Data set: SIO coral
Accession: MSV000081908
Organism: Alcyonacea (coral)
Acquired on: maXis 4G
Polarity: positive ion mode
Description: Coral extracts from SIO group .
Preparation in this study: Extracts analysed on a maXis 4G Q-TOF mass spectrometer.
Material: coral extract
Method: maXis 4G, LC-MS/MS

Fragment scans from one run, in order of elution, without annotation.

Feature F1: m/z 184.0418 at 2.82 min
strong (>30%): 184.0418
medium (5-30%): 138.0344 156.1351 111.0269 97.0172
weak (<5%): 137.0314 166.0318 99.0144 123.0166 136.0204 94.0633

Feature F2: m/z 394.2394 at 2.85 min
strong (>30%): 376.2284 394.2401 358.2200
medium (5-30%): 377.2337 392.2206 359.2214 378.2344 374.2126 129.0679 195.1100 155.0860 97.0108 154.0678 374.2667 392.1506 161.0970 209.1118 91.0550 222.1051 237.0934 105.0686 169.1030 213.0873 337.1058 103.0525 128.0580 152.0514 375.2491 139.0600 155.0590
weak (<5%): 143.0829 356.2684 131.0859 175.1090 99.0134 326.1996

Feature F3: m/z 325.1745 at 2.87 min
strong (>30%): 233.0914 148.0762 176.0701 325.1729 279.1337 205.0944
medium (5-30%): 134.0598 234.0931 120.0788 140.0504 91.0547 280.1352 177.0723 233.0580 150.0513 205.0598 206.0638 233.8066 306.1295 308.1304 159.1190 106.0588 149.0782 218.1046 221.0903 178.0793 263.1559 235.1070

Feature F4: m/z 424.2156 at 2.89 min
strong (>30%): 424.2149 406.2415 388.2285 252.1037
medium (5-30%): 422.2318 254.1185 407.2385 140.0508 152.0541 253.1099 404.2219 356.1979 389.2291 99.0259 196.0783 105.0724 141.0643 137.0391 224.1090 129.0694 374.2116 241.0990 91.0585 192.0819 236.0640 390.1855 158.1083 210.0951 294.1194 230.1003 97.0116 408.2361 109.0632 166.0670 356.1580 116.0553

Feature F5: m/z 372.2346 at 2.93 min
strong (>30%): 268.1140 220.0763 256.1165 194.1080 370.1798 152.0517 166.0676 274.1170 204.0889 343.1867 135.0214 324.1812 233.0852 224.0921 355.1532 242.0957 282.1271 178.0697 217.0895 179.0830 170.0978 228.0788 155.0813 168.0518 192.0793 203.0767 232.1088 200.0482 293.1236 205.1307 208.0845
medium (5-30%): 171.0995 184.1088 342.1846 168.0906

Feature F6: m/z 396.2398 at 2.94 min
strong (>30%): 376.2290 394.2399 358.2181 377.2316
medium (5-30%): 378.2324 396.2388 129.0699 359.2208 97.0107 105.0707 344.2041 139.0565 157.1025
weak (<5%): 137.0422 153.0627 141.0667 119.0829 169.0992 140.0543 345.2013 163.0567 376.1614 107.0857 203.0879 327.1976 107.0478 133.1010 150.0443 117.0711 152.0468 163.1116 263.1454 143.0852 234.1248 148.0882 148.1114

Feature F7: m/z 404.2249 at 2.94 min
strong (>30%): 390.2450 372.2341
weak (<5%): 105.0698 97.0107 358.2188 145.1002 388.2287 180.0849 166.0658 135.1156 140.0525 117.0673 129.0693 114.0381 119.0852 141.0355 121.0998 111.0260 139.0551 143.0841 99.0270 107.0852 177.0796 152.0509 112.0197 148.1102 168.0933 277.1613 159.1177 109.1015 404.2299 154.0701 163.0561 171.1168 133.0940 128.0567

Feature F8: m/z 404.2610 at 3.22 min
strong (>30%): 388.2301 356.1985 224.1098
medium (5-30%): 268.1353 188.0527 140.0509 190.0679 216.0853 389.2278 178.0707 374.2106 108.0826 157.1002 153.0601 199.1097 218.1012 119.0831 129.0682 107.0879 162.0379 386.2152 311.2024 215.0851 131.0863 137.0415 143.0829 117.0680 228.0788 229.0948 191.0717 139.0435 224.1471 236.1065 370.2176 244.1141 278.1581

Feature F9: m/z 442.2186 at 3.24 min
strong (>30%): 140.0531
medium (5-30%): 407.1022 427.0547 409.0858 389.0710 125.0214 425.0631 422.2384 179.0735 404.2238 124.9739 406.2348 424.2069 141.0522 190.0070 215.0627 114.1040 134.0963 423.2474 185.1008 342.2477 182.0625 304.0353 309.1317 353.1092 169.0981 133.0684
weak (<5%): 335.1471 388.2242 129.0118 233.1082 127.0313 151.0820 122.9734 164.1171 440.2441

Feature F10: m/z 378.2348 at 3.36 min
strong (>30%): 358.2181 376.2290
medium (5-30%): 359.2224 140.0539 360.2258 149.0445 99.0270 121.1018 107.0870 178.0702 378.2354 138.0359 152.0535 125.0905 117.0745 164.0883 125.0293 135.8474 153.0626
weak (<5%): 131.0845 97.0139 132.0932 134.0999 166.0646 180.0851 105.0700 326.1859

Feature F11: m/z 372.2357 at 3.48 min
strong (>30%): 372.2342
medium (5-30%): 340.2067 288.1748 129.0712 105.0704 182.1030 98.0123 140.0529 141.0728 116.0610 225.1601 169.0993 117.0678 134.0948 179.0864 119.0869 161.1350 162.1351 166.0737 206.1140 207.1210 137.0382 171.1174 111.0249 147.0795 149.0941 227.1044 128.0614 211.1210 214.1673
weak (<5%): 151.0449 142.0800 232.1185 342.1839 107.0863 119.0713

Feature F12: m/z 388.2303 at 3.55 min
strong (>30%): 372.2349 388.2289
medium (5-30%): 373.2383 105.0684 140.0513 356.2027 137.0414 340.2087 141.0717 117.0715 143.0822 123.0289 129.0699
weak (<5%): 153.0625 232.1151 157.1015 374.2327 155.0845 192.0860 220.1151 139.0536 250.1228 125.0415 91.0533 166.0690 222.0993 286.1863 152.0507 218.0972 208.0764 275.1478 358.2176 191.0048 351.1880 109.1022 216.0851

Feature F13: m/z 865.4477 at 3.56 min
strong (>30%): 444.2165 445.2201
medium (5-30%): 446.2155
weak (<5%): 570.1893 489.2544 846.0341 389.2398 419.2361 430.1153 460.2026 447.2205 461.1861

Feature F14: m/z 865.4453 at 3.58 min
strong (>30%): 444.2168
medium (5-30%): 445.2197 446.2186
weak (<5%): 428.2250 447.2188 756.8735 379.2040 460.2093

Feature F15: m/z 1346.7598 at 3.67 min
strong (>30%): 684.3718 685.3732
medium (5-30%): 686.3757
weak (<5%): 681.3658 687.3810 684.5579 455.2805 298.1541 1014.0355

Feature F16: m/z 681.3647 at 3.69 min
strong (>30%): 350.6721 351.1731 681.3649
medium (5-30%): 316.1636 298.1803 397.1837 387.1984 134.0971 645.3694 351.6748 454.2666 352.6665 320.1580
weak (<5%): 270.1839 646.3699 398.1872 299.1828 349.6820 121.0662 499.2589 456.2818 221.0944 425.1757 590.4319 223.1929 350.3787 363.2061 363.2698 647.3726 140.0706 350.2451 353.1626 370.2237 349.1860 455.2126 209.1290

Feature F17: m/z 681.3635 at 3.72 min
strong (>30%): 350.6711 351.1717 681.3617
medium (5-30%): 298.1779 397.1798 316.1583 454.2588 589.4263 134.0959 387.1972 320.1588 209.1290 464.2582 283.1053 310.1318 352.1715 512.2681 388.2024 351.6688
weak (<5%): 645.3668 647.3544 299.1657 448.2546 505.2309 352.6656 369.2209

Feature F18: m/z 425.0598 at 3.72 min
strong (>30%): 140.0521 407.0501 409.0457 425.0603
medium (5-30%): 372.2334 390.2422 172.9301 146.9319 141.0558 108.9613 372.1904 152.0520 208.0773 408.0544 110.9592 354.1935 355.1977 404.2217 174.9290 232.0732 240.9950 268.0040 242.9904 183.1174 391.2477 131.0254 131.0869 158.1068 150.0867 410.0483 144.9350 154.0791 191.1416 340.1988 161.0945 194.0600

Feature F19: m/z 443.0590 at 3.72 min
strong (>30%): 140.0520
medium (5-30%): 425.0437 423.0432 141.0552 112.0220 121.0619 388.1992 199.1091 183.0578 423.0114 443.0613 424.9763 157.0776
weak (<5%): 142.0486 197.0399 330.6505 359.1501 441.0514 427.0435 168.0478 186.9444 190.0716 227.0867 426.0474 98.0085

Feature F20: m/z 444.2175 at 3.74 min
strong (>30%): 140.0528
medium (5-30%): 157.0809 444.2199 228.0897 183.0571 131.0822 141.0551 425.0508 407.0997 229.0893 142.0468 109.0266 136.9755 154.0332 155.0953 159.0744 319.1683 383.0508 142.0312 301.0995 125.0227 251.1802 424.0405

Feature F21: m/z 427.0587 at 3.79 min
strong (>30%): 427.0586 425.0604 108.9604 140.0522 174.9276 110.9577 172.9317 146.9348 144.9360 242.9917
medium (5-30%): 240.9909 270.9852 148.9314 131.0250 409.0504 141.0524 176.9264 159.0198 272.9828 407.0468 109.9623 279.1134 268.9879 173.9358 103.0307 133.0236 175.9269 281.1219 105.0293 124.0215 390.2395 289.0003 161.0179 411.0240 244.9880 372.2355

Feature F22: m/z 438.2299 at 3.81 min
strong (>30%): 390.2447 140.0515 152.0518 438.2284
medium (5-30%): 391.2492 168.0466 183.0578 372.2331 404.2208 372.1946 208.0791 153.0585 182.0593 268.0980 180.0457 194.0610 390.1794 121.0990 354.1854 192.0873 436.2139 308.1322 159.1164 290.1194 436.2893 107.0512 250.0883 388.1930 392.2483 272.1052 120.0900 184.0414 248.1060 178.0681 170.0469 386.2078

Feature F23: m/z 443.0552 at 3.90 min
strong (>30%): 140.0525
medium (5-30%): 141.0540 443.0539 183.0587 425.0512 441.0558 157.0806 142.0490 98.0067 423.0346 427.0539
weak (<5%): 405.0779 383.0292 424.0402 389.0769 122.9792 125.0299 407.0735 426.0460 112.0198 184.0598 141.0248 167.0300 331.0820 284.0042 188.9819 142.0823 103.0537 102.0011 115.9988 122.0688 240.9883 99.0140 124.9743 175.0234 277.1006

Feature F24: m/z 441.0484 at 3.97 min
strong (>30%): 140.0522
medium (5-30%): 441.0506 421.0300 423.0265 141.0551 183.0583 439.0405 157.0768 422.0294 98.0061 142.0463 99.0131 125.0287 425.0262
weak (<5%): 424.0338 122.9746 112.0236 405.0825 129.0116 124.0231 226.9541 97.0348 226.9802 110.0311 384.2853 135.0477 242.9934 108.0556 129.0464 367.0836 426.0272 131.0485 195.0611 196.0621 438.2292 135.0794

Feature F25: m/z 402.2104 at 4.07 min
strong (>30%): 166.0692 388.2257 138.0376 192.0847 153.0598 370.2246
medium (5-30%): 178.0688 168.0507 180.0884 175.1065 152.0500 276.1405 356.1967 99.0264 154.0661 333.0378 153.0905 116.0502 224.1121 135.0241 138.0150 233.1523 179.0822 105.0321 356.1796 124.0177 140.0555 95.0467 137.0413 199.1472 339.1871 248.1105 402.2129 165.0713 399.2086 121.0664

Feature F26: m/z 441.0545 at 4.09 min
strong (>30%): 140.0525 441.0535
medium (5-30%): 183.0585 421.0291 157.0768 423.0345 125.0294 425.0440 98.0062 122.9761 141.0562 184.0591
weak (<5%): 142.0499 405.0705 157.0046 426.0437 129.0118 121.0324 112.0218 285.9933 100.0275 97.0623 127.0388 136.0912 169.0382 372.8167 380.4108 124.0037 248.9809 99.0180 124.9697 383.2176 438.2534 135.0305 126.9691 158.0882

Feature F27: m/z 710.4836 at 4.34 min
strong (>30%): 365.2317 365.7355
medium (5-30%): 710.4858 366.2349 367.2216 250.1837 363.2591 464.3170 464.2785
weak (<5%): 394.2099 361.2209 702.7078 300.1448 251.1836 471.3553 366.7374 339.1001 470.3371 624.4368 704.9508

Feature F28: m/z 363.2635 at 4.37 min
strong (>30%): 251.1372 243.1331 305.6843 319.1691 342.7163 242.1040 336.1906 244.1484 250.1811 234.1261 247.0976 361.2361 215.1327 293.1783 314.6988 143.0879 320.7027 233.1227 217.1030 262.1458 236.1243 225.1326 269.1382 279.1683 151.9099 255.1555 272.1310 188.0656 245.1307 304.1566 315.1952 337.1587 146.0727 282.1698 298.1113 316.2062

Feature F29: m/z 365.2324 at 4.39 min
strong (>30%): 365.2314
medium (5-30%): 305.6815 272.1621 207.1035 336.1902 337.1844 282.1761 273.1660 351.7290 231.1342 356.2249 308.1797 319.1667
weak (<5%): 310.6754 355.9507 329.1822 344.2288 219.0970 322.1737 334.1956 240.1427 363.2575 177.1041 224.1129 307.2142 343.2430 214.1192 275.1527 262.1642 125.0458 250.1227 303.7018 285.1628 336.1190 176.0165 189.0955

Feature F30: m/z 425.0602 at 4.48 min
strong (>30%): 140.0518 407.0524 409.0457
medium (5-30%): 404.2234 370.2223 141.0577 270.0009 274.1241 151.0991 183.0588 405.2218 408.0447 254.9925 410.0478 252.9887 390.2235 158.0353 145.0623 275.1243 178.0661 177.0591 369.0299 411.0527 140.0786 227.0921 150.0906 180.0661 422.2490 217.9842 166.0686 222.0988 357.2030
weak (<5%): 181.0423 425.0653 98.0043 153.0198
